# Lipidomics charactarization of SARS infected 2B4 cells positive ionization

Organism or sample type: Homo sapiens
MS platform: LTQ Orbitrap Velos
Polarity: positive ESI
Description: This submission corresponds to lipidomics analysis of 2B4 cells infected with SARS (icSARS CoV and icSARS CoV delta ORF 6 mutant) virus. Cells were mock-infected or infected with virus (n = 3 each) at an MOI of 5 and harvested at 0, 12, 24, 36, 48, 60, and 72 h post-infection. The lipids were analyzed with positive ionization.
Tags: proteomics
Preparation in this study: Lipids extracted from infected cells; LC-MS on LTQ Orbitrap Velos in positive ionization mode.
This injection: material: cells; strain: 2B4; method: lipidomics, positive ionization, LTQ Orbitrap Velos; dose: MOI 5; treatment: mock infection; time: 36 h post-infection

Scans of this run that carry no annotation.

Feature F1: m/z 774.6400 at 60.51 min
{"ions": [[184.0333,100],[185.0242,3],[385.2801,4],[390.2777,13],[589.5611,3],[633.6224,13],[731.5344,7],[756.5300,3]]}

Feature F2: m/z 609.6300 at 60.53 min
{"ions": [[268.2548,19],[269.2557,16],[286.2541,4],[287.2592,4],[340.3182,3],[341.3166,3],[355.0229,3],[591.6378,100],[592.6594,3]]}

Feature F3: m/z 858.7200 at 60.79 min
{"ions": [[184.0142,100],[185.0078,21],[186.0181,4],[282.9662,15],[474.4111,4],[577.5427,7],[593.5591,3],[599.5099,5],[673.5823,7],[674.6511,4],[675.5852,2],[696.6983,95],[717.7263,12],[771.5211,5],[772.6292,2],[799.6674,7],[815.6710,3],[840.6990,5],[841.5535,4]]}

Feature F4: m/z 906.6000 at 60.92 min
{"ions": [[183.9723,100],[185.0418,3],[355.1046,4],[429.2090,9],[592.5937,3],[605.7255,3],[607.6446,2],[620.6552,6],[624.3271,3],[645.5526,3],[646.5571,12],[650.4080,4],[723.7001,4],[742.9543,3],[765.7307,25],[770.7146,12],[782.7014,4],[821.7277,7],[847.6432,9],[855.8484,3],[888.7042,7],[889.8735,5]]}

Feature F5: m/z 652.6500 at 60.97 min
{"ions": [[267.1945,2],[341.2686,5],[342.2815,2],[367.2422,3],[369.2150,3],[370.2946,2],[385.3187,3],[597.4883,3],[633.6326,3],[634.6468,100],[635.5475,11]]}

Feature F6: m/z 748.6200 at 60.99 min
{"ions": [[184.0280,100],[185.0276,10],[186.0092,3],[364.2370,74],[385.2696,29],[390.2407,7],[563.5473,5],[605.6295,2],[606.7432,2],[607.5688,17],[705.5829,2],[730.5439,15]]}

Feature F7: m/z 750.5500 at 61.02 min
{"ions": [[184.0660,9],[185.0221,3],[266.2120,2],[359.2586,9],[361.2756,18],[364.2438,100],[365.2608,7],[366.2574,2],[386.2774,4],[387.2828,41],[390.2620,69],[392.2697,29],[609.5305,14],[626.5606,5],[707.6705,3],[732.5638,31]]}

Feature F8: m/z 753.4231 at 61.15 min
{"ions": [[339.9722,16],[361.3047,48],[362.2448,24],[364.2275,16],[365.3646,13],[379.3570,78],[389.3291,5],[390.3651,9],[391.3629,4],[392.2762,100],[393.2520,81],[393.9236,6],[612.6314,16],[629.5918,4],[694.5581,5],[696.6978,3],[697.5565,12],[709.5997,3],[710.5380,8],[734.7354,5],[735.7118,46],[736.4742,23]]}

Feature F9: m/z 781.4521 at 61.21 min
{"ions": [[183.9859,8],[339.9601,13],[389.3590,41],[390.2773,2],[392.2518,6],[393.2433,5],[407.3730,100],[420.3157,4],[421.3168,4],[597.6060,2],[627.6621,3],[640.5668,6],[656.6475,15],[657.6490,9],[721.5065,14],[722.4949,10],[762.7217,3],[763.7958,10],[764.4315,24]]}

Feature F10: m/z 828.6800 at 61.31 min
{"ions": [[184.0184,100],[185.0752,3],[564.5020,2],[576.4292,3],[599.6242,3],[628.6329,3],[629.5684,27],[643.5836,5],[666.7756,11],[687.6853,43],[769.5962,10],[810.1485,2],[810.7501,8],[811.6262,3]]}

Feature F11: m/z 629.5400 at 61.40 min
{"ions": [[173.1634,2],[175.1665,3],[189.1827,3],[201.1311,3],[203.1241,3],[264.2930,4],[267.2739,6],[269.1729,2],[270.2356,2],[271.1902,10],[289.2119,8],[339.4025,2],[341.2796,100],[342.2547,45],[343.2784,27],[345.2617,30],[346.2358,3],[395.3484,2],[555.5958,4],[573.5515,2],[611.5399,7],[612.5217,5]]}

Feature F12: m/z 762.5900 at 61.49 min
{"ions": [[184.0170,100],[185.0046,27],[186.0009,10],[378.2524,2],[577.5383,32],[621.6328,10],[762.5939,5]]}

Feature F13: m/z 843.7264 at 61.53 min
{"ions": [[184.0243,100],[184.9313,3],[459.2662,11],[505.2480,24],[506.3190,4],[658.6735,3],[680.6670,11],[681.7189,70],[719.6968,9],[720.7531,4],[783.9008,3],[784.7215,8],[785.5679,5],[825.7234,39],[826.7368,4]]}

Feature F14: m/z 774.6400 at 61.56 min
{"ions": [[184.0413,100],[184.9089,3],[385.2600,5],[390.2729,19],[589.6544,3],[633.6780,15],[731.5426,15],[732.5424,4],[756.5787,5]]}

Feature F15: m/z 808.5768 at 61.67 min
{"ions": [[183.9883,51],[389.3780,2],[392.3296,2],[420.2853,3],[448.3688,5],[523.5689,4],[535.5555,6],[537.5039,13],[549.5511,3],[551.6082,2],[577.6127,2],[623.5742,3],[625.5978,16],[628.6282,5],[646.6242,3],[667.5641,6],[683.6500,4],[749.5162,100],[750.5018,14],[765.6335,5],[790.4493,7],[791.5353,4]]}

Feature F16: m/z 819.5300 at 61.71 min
{"ions": [[184.0117,100],[185.0032,19],[186.0225,4],[321.9749,4],[445.4905,18],[463.4158,45],[464.1396,2],[481.1418,3],[634.6118,11],[673.6938,5],[678.6469,5],[695.6594,7],[759.5513,8],[760.6812,4],[800.7689,11],[801.8132,8],[802.6640,5]]}

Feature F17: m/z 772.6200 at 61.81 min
{"ions": [[184.0308,100],[504.4655,3],[600.6457,2],[631.5922,15],[713.3401,3],[729.5104,13],[730.5752,2],[754.5751,4],[755.5900,2]]}

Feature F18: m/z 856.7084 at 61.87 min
{"ions": [[184.0156,100],[575.5095,3],[592.5159,3],[599.5709,2],[601.4439,4],[673.6884,2],[715.6774,11],[769.5045,4],[796.8317,4],[797.5922,5],[838.6282,2]]}

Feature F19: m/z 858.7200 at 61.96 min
{"ions": [[183.9984,80],[185.0701,17],[186.0380,6],[281.1381,5],[282.9534,28],[511.4799,5],[575.4833,7],[576.5266,4],[577.6129,11],[599.5044,18],[601.4461,15],[602.4360,9],[611.6294,22],[673.5195,15],[674.6181,6],[696.6860,100],[717.7900,8],[771.4943,8],[772.4830,4],[799.5355,9],[840.6703,6],[841.6608,17]]}

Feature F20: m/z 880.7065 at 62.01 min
{"ions": [[184.0215,100],[287.0173,7],[579.5226,9],[580.4983,12],[581.5678,13],[594.5396,5],[603.6522,6],[604.5573,16],[605.5850,24],[607.6693,4],[621.6091,11],[697.7238,2],[739.7585,14],[793.5919,9],[794.4930,3],[820.6441,5],[821.6631,26],[862.7870,4],[863.8341,11]]}

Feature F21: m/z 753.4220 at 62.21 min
{"ions": [[340.0462,9],[361.2907,38],[362.2070,26],[364.2365,15],[365.2318,12],[379.3583,51],[389.2828,6],[390.2557,12],[391.2851,5],[392.2516,100],[393.2531,91],[482.4935,3],[510.4813,3],[611.4569,3],[612.5953,16],[629.5692,3],[694.6278,7],[697.6927,24],[709.5237,2],[710.5402,5],[735.5476,43],[736.4061,23]]}

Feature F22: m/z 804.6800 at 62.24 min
{"ions": [[183.9919,100],[184.9638,4],[385.2814,3],[420.2805,6],[533.4177,5],[547.5655,4],[605.5484,62],[619.6550,11],[621.4981,4],[663.5623,14],[745.4855,18],[746.5912,5],[786.6252,5],[787.6710,3]]}

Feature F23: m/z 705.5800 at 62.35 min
{"ions": [[184.0095,100],[184.9292,5],[579.3847,12],[687.6104,10]]}

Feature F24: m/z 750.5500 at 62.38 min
{"ions": [[184.0215,8],[185.1053,3],[266.2897,3],[359.2943,8],[361.2664,14],[364.2451,100],[365.3182,6],[366.2980,3],[386.2868,2],[387.2881,45],[390.2389,70],[391.1500,2],[392.2752,27],[577.6855,3],[609.6150,12],[626.5258,7],[707.5908,4],[732.5714,33]]}

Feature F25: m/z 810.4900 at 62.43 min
{"ions": [[184.0244,59],[339.9835,13],[417.4408,12],[418.4407,47],[435.4474,35],[436.4359,100],[523.4346,3],[537.5038,17],[551.5009,10],[625.5416,19],[626.5682,4],[627.5347,12],[629.9503,4],[630.6392,39],[632.6636,4],[648.6883,16],[749.5180,4],[750.5364,36],[751.5441,66],[791.8895,4],[792.9257,15],[793.5638,19]]}

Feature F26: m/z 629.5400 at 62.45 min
{"ions": [[162.9476,3],[173.1114,2],[175.1158,2],[189.1804,3],[201.0611,3],[203.1897,2],[215.1858,2],[267.2058,5],[269.2603,2],[271.2108,11],[289.2143,7],[327.1900,4],[339.3330,2],[341.2692,100],[342.2832,39],[343.2762,25],[345.2472,26],[346.2694,3],[555.5598,3],[573.5573,2],[611.4950,5],[612.4963,3]]}

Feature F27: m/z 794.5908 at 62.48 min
{"ions": [[184.0065,100],[184.9533,3],[457.2628,2],[459.3610,3],[495.4120,4],[521.4556,8],[523.5096,14],[526.4679,2],[535.5672,4],[549.5366,7],[551.5980,4],[609.6232,2],[614.7341,7],[632.8022,3],[648.7410,4],[653.5818,69],[669.6862,3],[670.6661,8],[735.5437,31],[738.6570,4],[776.7809,3],[777.6633,3]]}

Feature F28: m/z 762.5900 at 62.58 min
{"ions": [[184.0107,100],[185.0050,25],[185.9945,10],[378.3321,3],[577.5265,38],[621.6007,7]]}

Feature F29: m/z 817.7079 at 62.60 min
{"ions": [[184.0168,100],[184.9996,4],[534.4261,2],[632.6014,10],[676.6461,5],[758.5971,6],[759.5999,4],[799.7144,15]]}

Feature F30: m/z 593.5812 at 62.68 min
{"ions": [[113.0331,11],[127.0241,17],[141.0287,21],[155.0710,16],[165.0437,6],[169.1110,22],[183.1377,36],[197.1999,24],[211.1337,26],[225.2039,30],[239.1864,19],[257.1917,13],[263.2467,7],[281.2836,63],[297.2726,29],[309.2788,39],[319.3112,57],[327.3223,16],[337.2935,100],[575.4914,28],[576.5926,8],[585.1215,77]]}

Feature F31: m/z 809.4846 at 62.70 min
{"ions": [[339.9586,12],[417.4229,44],[435.4128,100],[436.0206,3],[792.3396,20]]}

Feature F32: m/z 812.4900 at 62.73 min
{"ions": [[184.0118,17],[208.0418,7],[339.7925,3],[341.2325,3],[342.0494,6],[417.4880,6],[418.4316,20],[419.4086,8],[420.4308,8],[436.4552,57],[437.5195,16],[438.5106,19],[605.6569,8],[627.5557,100],[631.7156,5],[632.8018,3],[649.6897,4],[725.6725,6],[752.5175,11],[753.5427,8],[794.4152,7],[795.4995,17]]}

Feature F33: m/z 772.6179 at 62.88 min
{"ions": [[184.0235,100],[184.9501,3],[459.2374,2],[504.3768,3],[600.6245,3],[631.5758,14],[713.5087,3],[729.4772,11],[730.4924,2],[754.5842,4],[755.5957,3]]}

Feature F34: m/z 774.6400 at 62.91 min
{"ions": [[184.0151,100],[184.9865,3],[385.2685,4],[390.2642,15],[589.5372,3],[633.6460,11],[731.5157,14],[732.5671,3],[756.5765,4]]}

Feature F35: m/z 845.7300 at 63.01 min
{"ions": [[183.9968,100],[184.9536,10],[186.0761,2],[235.9884,4],[459.2080,4],[505.3466,3],[507.2482,8],[563.5386,3],[574.5432,2],[585.5997,5],[660.6302,22],[704.6908,14],[705.6299,2],[719.5164,4],[730.5724,3],[731.5968,4],[786.6306,4],[787.5530,5],[789.6072,2],[827.6913,32],[828.5718,5]]}

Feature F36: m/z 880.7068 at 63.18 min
{"ions": [[184.0008,100],[184.9409,4],[282.9738,7],[286.9789,10],[579.5203,20],[581.6113,4],[594.5347,4],[605.6394,4],[607.6346,12],[621.5085,29],[632.6650,4],[633.6441,6],[697.6946,4],[739.7139,19],[757.8002,4],[793.6061,7],[820.6873,3],[821.6837,31],[837.7131,19],[862.1923,4],[862.9620,6],[863.7623,6]]}

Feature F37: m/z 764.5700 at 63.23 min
{"ions": [[184.0421,38],[185.0677,9],[378.2941,21],[387.2326,10],[465.3956,20],[467.4637,15],[491.4063,20],[493.4366,66],[495.4681,26],[519.5430,27],[521.4819,48],[523.5570,17],[547.5765,14],[549.4937,27],[575.5017,8],[577.5129,20],[579.5615,31],[605.6945,12],[623.5232,100],[705.5810,16],[746.6619,11],[747.7579,12]]}

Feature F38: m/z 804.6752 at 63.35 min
{"ions": [[184.0146,100],[185.0243,3],[420.3806,4],[533.5359,5],[547.5158,2],[605.5733,47],[619.5582,8],[663.6354,5],[745.5377,13],[746.5164,3],[786.7521,3],[787.6135,3],[804.6705,5]]}

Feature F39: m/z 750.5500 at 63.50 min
{"ions": [[184.0133,7],[185.0584,2],[266.2493,3],[359.2535,9],[361.2470,20],[364.2508,100],[365.2007,7],[366.2124,3],[386.2534,2],[387.2775,45],[390.2521,73],[392.2783,27],[609.4939,14],[626.6626,4],[707.5330,5],[732.5640,31]]}

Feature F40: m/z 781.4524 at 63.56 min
{"ions": [[184.0362,12],[339.9850,9],[389.3870,44],[392.2957,17],[393.2813,10],[407.3961,100],[420.3354,9],[421.3653,9],[509.5420,18],[510.4838,19],[522.5136,10],[536.5478,11],[598.5981,9],[627.6777,14],[640.6725,16],[656.7181,17],[657.5768,15],[721.5218,26],[722.5286,58],[723.5175,16],[763.6067,18],[764.5567,44]]}

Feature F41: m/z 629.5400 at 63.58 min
{"ions": [[145.1426,2],[163.0629,3],[175.0507,2],[189.1081,3],[201.1075,3],[203.1172,3],[267.1916,4],[269.1726,3],[270.1910,3],[271.1838,10],[289.1966,7],[327.2751,3],[339.3180,2],[341.2865,100],[342.2758,33],[343.2806,20],[345.2696,21],[346.2574,3],[555.5027,3],[573.5631,2],[611.4576,5],[612.5441,4]]}

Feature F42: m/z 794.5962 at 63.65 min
{"ions": [[183.9992,100],[184.9178,3],[457.3075,2],[459.2693,2],[495.4668,5],[509.4149,3],[521.4440,9],[523.4403,30],[535.5893,6],[537.5476,6],[549.5461,11],[551.4758,4],[611.6080,3],[614.6326,4],[648.7130,2],[653.5612,69],[670.6390,5],[735.5425,38],[736.5889,2],[738.7142,3],[776.6150,4],[777.6769,8]]}

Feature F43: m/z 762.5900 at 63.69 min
{"ions": [[184.0270,100],[185.0084,26],[186.0055,11],[378.3400,3],[577.5385,35],[621.5906,5]]}

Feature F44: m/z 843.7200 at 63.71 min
{"ions": [[183.9819,100],[236.0634,3],[459.2504,11],[460.2402,2],[496.5258,2],[497.4687,3],[505.2408,21],[506.2650,4],[572.5523,4],[658.6669,3],[681.7234,2],[729.6092,3],[784.6578,6],[785.5806,5],[825.7216,37],[826.7000,16]]}

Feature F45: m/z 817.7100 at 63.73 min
{"ions": [[184.0089,100],[184.9037,6],[505.2825,3],[522.4914,3],[546.4482,2],[548.4868,3],[572.6012,2],[576.5598,2],[632.6541,13],[676.6064,7],[758.5326,6],[759.5183,5],[799.6713,16],[800.6686,10]]}

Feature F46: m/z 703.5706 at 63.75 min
{"ions": [[184.0263,100],[339.2594,4],[340.2444,4],[364.2149,14],[365.2274,12],[685.5777,18]]}

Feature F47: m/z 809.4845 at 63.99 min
{"ions": [[184.0245,67],[185.1420,5],[339.9572,15],[417.4415,46],[435.4407,91],[536.5898,7],[537.5173,12],[538.5421,12],[549.5224,7],[550.5333,7],[564.5787,4],[625.5425,13],[626.5406,16],[628.7188,4],[629.7797,5],[684.6775,20],[685.7778,12],[749.5301,100],[750.5809,85],[751.7337,5],[791.5208,13],[792.5845,21]]}

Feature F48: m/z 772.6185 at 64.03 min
{"ions": [[183.9916,100],[184.9302,3],[504.3510,3],[600.5445,3],[631.5733,20],[729.4996,11],[754.6204,3],[755.5748,2],[772.6174,4]]}

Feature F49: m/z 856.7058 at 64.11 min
{"ions": [[184.0119,100],[184.8529,4],[537.4592,3],[547.4530,4],[554.4697,4],[555.5187,5],[579.5353,3],[580.6319,7],[581.5313,12],[582.4432,3],[583.5771,3],[597.6459,3],[601.5560,5],[715.7585,5],[769.4400,7],[770.5123,4],[796.6474,3],[797.5424,10],[798.5392,3],[837.9637,3],[838.7631,3],[839.7731,10]]}

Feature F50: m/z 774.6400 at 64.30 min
{"ions": [[183.9979,100],[184.9030,4],[385.2438,8],[390.2536,21],[589.5750,4],[633.5577,12],[651.6379,2],[731.5963,15],[732.5323,3],[756.5319,4]]}

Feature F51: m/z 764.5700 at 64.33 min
{"ions": [[183.9848,39],[185.0831,11],[186.0642,7],[378.3015,24],[387.3198,9],[404.2927,4],[493.4273,16],[521.5477,13],[547.5455,3],[551.6042,10],[577.6210,8],[578.6247,5],[579.6171,27],[605.6602,12],[623.5084,100],[624.1567,3],[627.5209,9],[640.7212,3],[705.5022,18],[721.4626,8],[746.7510,10],[747.6724,7]]}

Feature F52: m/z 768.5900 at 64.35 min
{"ions": [[184.0132,25],[467.4974,4],[468.4265,6],[469.4139,6],[494.4971,4],[495.4349,11],[496.4265,7],[497.4429,8],[509.4714,3],[521.4623,3],[522.4663,13],[523.4795,22],[550.4885,7],[551.5042,10],[579.5616,2],[627.5314,100],[628.5806,2],[709.5267,21],[725.5401,2],[751.6512,4]]}

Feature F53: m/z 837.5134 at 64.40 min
{"ions": [[184.0439,5],[340.0054,10],[445.4940,51],[463.4886,100],[651.6320,3],[652.5706,23],[777.6846,4],[778.6417,21],[819.7970,3],[820.5510,11]]}

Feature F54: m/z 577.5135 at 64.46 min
{"ions": [[121.1077,1],[123.0625,2],[135.1510,3],[137.0414,2],[149.0652,3],[151.1152,2],[163.1127,2],[165.1060,2],[221.1629,1],[237.2053,3],[239.1693,17],[247.1975,8],[265.2053,35],[266.2025,1],[313.2186,2],[321.2603,11],[341.2796,2],[503.4824,6],[521.4909,2],[559.5709,3],[569.0160,3],[577.5201,100]]}

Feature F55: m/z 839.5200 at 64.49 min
{"ions": [[184.0745,6],[339.9747,12],[342.0711,7],[445.4714,44],[446.4991,27],[447.4766,47],[463.4785,90],[464.5154,63],[465.4797,100],[551.4861,5],[552.5794,5],[564.6108,7],[565.5401,7],[653.5847,7],[654.5950,50],[658.6381,10],[659.6989,6],[676.6869,6],[779.6711,22],[780.6483,38],[821.6941,12],[822.5316,31]]}

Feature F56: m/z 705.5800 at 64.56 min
{"ions": [[184.0069,100],[184.9165,6],[579.3823,13],[687.6452,13]]}

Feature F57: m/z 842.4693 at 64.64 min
{"ions": [[183.9986,25],[285.2546,8],[313.2197,7],[392.3145,33],[420.3107,8],[451.3879,17],[495.4473,27],[505.2559,8],[521.4845,44],[523.4974,49],[569.5355,28],[571.4810,12],[575.5160,36],[577.5397,15],[597.5228,22],[625.6119,12],[657.5959,23],[782.6173,22],[783.5689,21],[823.6507,7],[824.6722,15],[825.7883,100]]}

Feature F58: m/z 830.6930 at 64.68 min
{"ions": [[184.0097,100],[184.9276,3],[531.4766,2],[535.5626,2],[549.5175,5],[559.5764,3],[561.4974,3],[573.5775,3],[575.5409,6],[577.7989,2],[631.6874,4],[645.6377,4],[647.5786,3],[668.6578,10],[689.6826,55],[705.5982,4],[771.5162,12],[772.5156,5],[812.8776,4],[813.7374,9]]}

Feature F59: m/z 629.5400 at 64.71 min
{"ions": [[159.1523,2],[163.0656,3],[173.0462,3],[175.1342,3],[201.2022,2],[203.1374,3],[249.2268,2],[267.2288,5],[271.2049,10],[289.1924,7],[327.2498,3],[341.2624,100],[342.2722,40],[343.2650,21],[345.2294,23],[346.2528,2],[555.5961,3],[611.5059,3],[612.4938,3]]}

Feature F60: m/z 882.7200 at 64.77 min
{"ions": [[183.9921,61],[283.0059,26],[286.9937,11],[535.4661,23],[536.4562,28],[537.4576,24],[573.5649,7],[597.6532,8],[600.5322,10],[601.5602,23],[609.5872,8],[611.5405,11],[621.6069,7],[622.5097,66],[623.5065,52],[625.5369,10],[795.6258,20],[797.7288,15],[823.6672,18],[847.8437,11],[864.7182,12],[865.8231,100]]}

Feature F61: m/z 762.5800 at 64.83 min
{"ions": [[184.0150,100],[184.9855,27],[186.0172,11],[378.3121,3],[577.5358,41],[621.5730,4]]}

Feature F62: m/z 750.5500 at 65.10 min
{"ions": [[184.0925,4],[266.2863,4],[359.3146,8],[361.2358,18],[364.2518,100],[365.2651,7],[366.2678,3],[386.3712,2],[387.2800,43],[390.2828,75],[392.2775,27],[609.5372,14],[626.5909,5],[707.5059,4],[732.5457,33]]}

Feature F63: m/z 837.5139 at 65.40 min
{"ions": [[184.0207,16],[339.9008,10],[445.4336,48],[463.4510,100],[537.5862,6],[538.4935,5],[549.6044,4],[550.5940,4],[563.4723,7],[564.5270,10],[565.6044,8],[566.6119,5],[577.5377,5],[578.5730,4],[651.5269,7],[652.5549,81],[654.7740,4],[777.5878,17],[778.6332,65],[781.6538,4],[819.8046,8],[820.5349,12]]}
